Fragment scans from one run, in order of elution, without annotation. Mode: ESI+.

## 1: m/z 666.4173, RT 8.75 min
1. 145.122,1000
2. 146.124,226
3. 217.182,424
4. 218.185,209
5. 289.237,292
6. 290.237,203
7. 505.414,189
8. 632.722,178
9. 649.522,264
10. 663.437,258

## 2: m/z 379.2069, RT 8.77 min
1. 151.149,679
2. 239.187,630
3. 255.039,729
4. 309.205,803
5. 325.299,654
6. 335.121,704
7. 339.253,741
8. 359.256,679
9. 376.270,803
10. 376.773,1000

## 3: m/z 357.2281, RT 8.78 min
1. 105.075,70
2. 135.119,162
3. 247.243,109
4. 265.252,1000
5. 266.253,259
6. 283.261,80
7. 285.276,94
8. 339.285,272
9. 340.285,90
10. 341.309,101

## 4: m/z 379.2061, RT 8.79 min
1. 149.021,487
2. 151.100,450
3. 163.039,442
4. 207.134,414
5. 295.195,432
6. 321.181,423
7. 340.167,423
8. 376.239,442
9. 377.254,730
10. 377.299,1000

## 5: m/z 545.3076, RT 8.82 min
1. 133.992,903
2. 162.053,790
3. 197.153,855
4. 207.114,742
5. 250.187,952
6. 275.166,742
7. 477.363,855
8. 534.238,920
9. 538.335,742
10. 543.233,1000

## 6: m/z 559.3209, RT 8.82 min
1. 123.119,1000
2. 250.149,561
3. 276.276,725
4. 280.880,495
5. 356.914,517
6. 420.238,506
7. 441.138,825
8. 473.263,550
9. 557.042,561
10. 557.338,561

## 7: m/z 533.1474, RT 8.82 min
1. 103.055,320
2. 154.127,366
3. 162.101,314
4. 203.033,333
5. 297.100,340
6. 487.241,418
7. 500.218,641
8. 502.785,314
9. 515.242,1000
10. 516.245,654

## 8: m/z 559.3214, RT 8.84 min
1. 122.037,915
2. 226.798,847
3. 279.181,864
4. 294.113,1000
5. 327.176,796
6. 373.232,915
7. 478.076,813
8. 522.705,949
9. 556.320,949
10. 557.397,830

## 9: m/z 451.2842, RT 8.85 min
1. 144.078,496
2. 147.079,333
3. 156.000,393
4. 288.204,533
5. 327.244,482
6. 388.138,326
7. 413.291,393
8. 433.309,504
9. 448.331,467
10. 449.296,1000

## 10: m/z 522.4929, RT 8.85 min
1. 165.099,639
2. 205.125,653
3. 214.071,806
4. 313.175,639
5. 473.077,722
6. 481.367,1000
7. 482.345,708
8. 487.327,625
9. 519.344,667
10. 520.510,708

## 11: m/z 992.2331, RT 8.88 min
1. 111.041,602
2. 158.959,591
3. 226.950,578
4. 301.209,614
5. 441.296,747
6. 489.213,650
7. 557.248,602
8. 640.231,602
9. 990.428,1000
10. 990.531,602

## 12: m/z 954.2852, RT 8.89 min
1. 551.229,484
2. 771.284,448
3. 840.366,532
4. 904.440,477
5. 905.433,493
6. 922.444,484
7. 936.457,1000
8. 937.459,764
9. 950.416,697
10. 951.424,465

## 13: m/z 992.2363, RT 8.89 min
1. 144.109,391
2. 409.194,307
3. 501.682,344
4. 575.170,319
5. 780.380,319
6. 787.355,313
7. 938.418,313
8. 988.456,1000
9. 989.461,940
10. 990.444,855

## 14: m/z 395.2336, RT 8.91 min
1. 139.044,206
2. 209.129,210
3. 269.233,210
4. 327.226,419
5. 328.229,238
6. 337.771,214
7. 345.236,254
8. 354.178,210
9. 364.187,210
10. 393.210,1000

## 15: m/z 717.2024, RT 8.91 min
1. 107.086,100
2. 305.180,88
3. 476.984,83
4. 679.370,1000
5. 680.370,574
6. 681.369,879
7. 682.366,388
8. 683.363,287
9. 684.362,177
10. 715.346,978

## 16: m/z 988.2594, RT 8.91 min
1. 158.969,362
2. 226.948,465
3. 311.122,357
4. 480.159,438
5. 849.323,449
6. 899.421,362
7. 908.435,324
8. 970.452,1000
9. 985.497,373
10. 986.516,330

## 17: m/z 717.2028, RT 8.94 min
1. 295.127,35
2. 505.228,34
3. 578.320,36
4. 663.542,35
5. 679.370,334
6. 680.372,285
7. 681.369,400
8. 682.377,94
9. 683.371,73
10. 715.347,1000

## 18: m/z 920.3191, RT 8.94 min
1. 174.096,711
2. 221.166,674
3. 226.953,1000
4. 277.079,783
5. 492.269,759
6. 548.060,747
7. 579.244,928
8. 756.265,879
9. 789.987,795
10. 904.503,855

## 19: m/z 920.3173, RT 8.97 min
1. 553.230,468
2. 575.212,453
3. 593.228,606
4. 657.298,429
5. 675.302,478
6. 707.330,1000
7. 725.342,448
8. 876.402,384
9. 908.431,616
10. 917.518,384

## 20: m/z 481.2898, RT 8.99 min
1. 113.027,185
2. 231.121,135
3. 334.152,160
4. 338.298,160
5. 355.282,197
6. 367.286,137
7. 368.282,150
8. 379.278,1000
9. 441.229,130
10. 463.365,167

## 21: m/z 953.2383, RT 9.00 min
1. 674.299,18
2. 747.326,42
3. 748.328,27
4. 749.324,36
5. 948.424,333
6. 949.427,1000
7. 950.151,18
8. 950.423,996
9. 950.577,32
10. 951.423,337

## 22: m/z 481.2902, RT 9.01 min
1. 113.019,174
2. 337.269,313
3. 338.281,247
4. 367.285,252
5. 368.279,247
6. 378.272,413
7. 379.282,1000
8. 380.284,200
9. 463.377,279
10. 479.342,232

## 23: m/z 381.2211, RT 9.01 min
1. 131.044,965
2. 137.068,983
3. 175.151,878
4. 226.948,772
5. 246.074,737
6. 313.218,965
7. 336.255,772
8. 341.247,772
9. 345.358,1000
10. 347.336,772

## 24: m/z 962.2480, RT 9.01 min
1. 245.155,513
2. 436.136,356
3. 520.239,387
4. 592.281,712
5. 653.268,563
6. 748.351,356
7. 792.267,450
8. 944.426,750
9. 958.510,831
10. 959.499,1000

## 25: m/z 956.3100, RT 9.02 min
1. 138.091,195
2. 151.120,228
3. 543.282,209
4. 557.244,192
5. 651.261,1000
6. 652.263,338
7. 653.263,268
8. 710.385,324
9. 730.817,199
10. 920.522,285

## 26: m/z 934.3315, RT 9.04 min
1. 354.240,509
2. 683.383,657
3. 866.468,1000
4. 868.469,323
5. 898.502,677
6. 899.509,425
7. 900.499,381
8. 916.505,610
9. 917.511,600
10. 918.510,417

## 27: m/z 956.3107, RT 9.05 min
1. 383.163,154
2. 596.207,157
3. 607.257,255
4. 651.268,1000
5. 652.262,211
6. 653.261,530
7. 654.269,208
8. 920.530,255
9. 921.525,242
10. 953.417,157

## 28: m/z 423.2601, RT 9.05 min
1. 181.092,871
2. 192.142,871
3. 353.297,889
4. 354.175,908
5. 363.323,889
6. 367.221,982
7. 383.327,833
8. 387.323,815
9. 407.404,1000
10. 420.307,852

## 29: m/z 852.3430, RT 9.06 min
1. 110.058,152
2. 290.247,1000
3. 291.250,321
4. 292.264,370
5. 486.315,234
6. 507.338,144
7. 766.503,161
8. 834.507,530
9. 835.506,216
10. 836.510,407

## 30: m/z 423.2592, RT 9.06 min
1. 137.062,351
2. 147.123,367
3. 288.926,359
4. 295.158,328
5. 307.085,336
6. 313.201,328
7. 323.333,336
8. 353.304,1000
9. 357.149,516
10. 421.319,336

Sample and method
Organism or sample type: Cyanobacteria
Instrument: maXis
Preparation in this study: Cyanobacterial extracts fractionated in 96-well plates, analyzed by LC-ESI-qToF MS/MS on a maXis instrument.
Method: LC-ESI-qToF MS/MS, maXis
Dataset: Cyanobacteria
MassIVE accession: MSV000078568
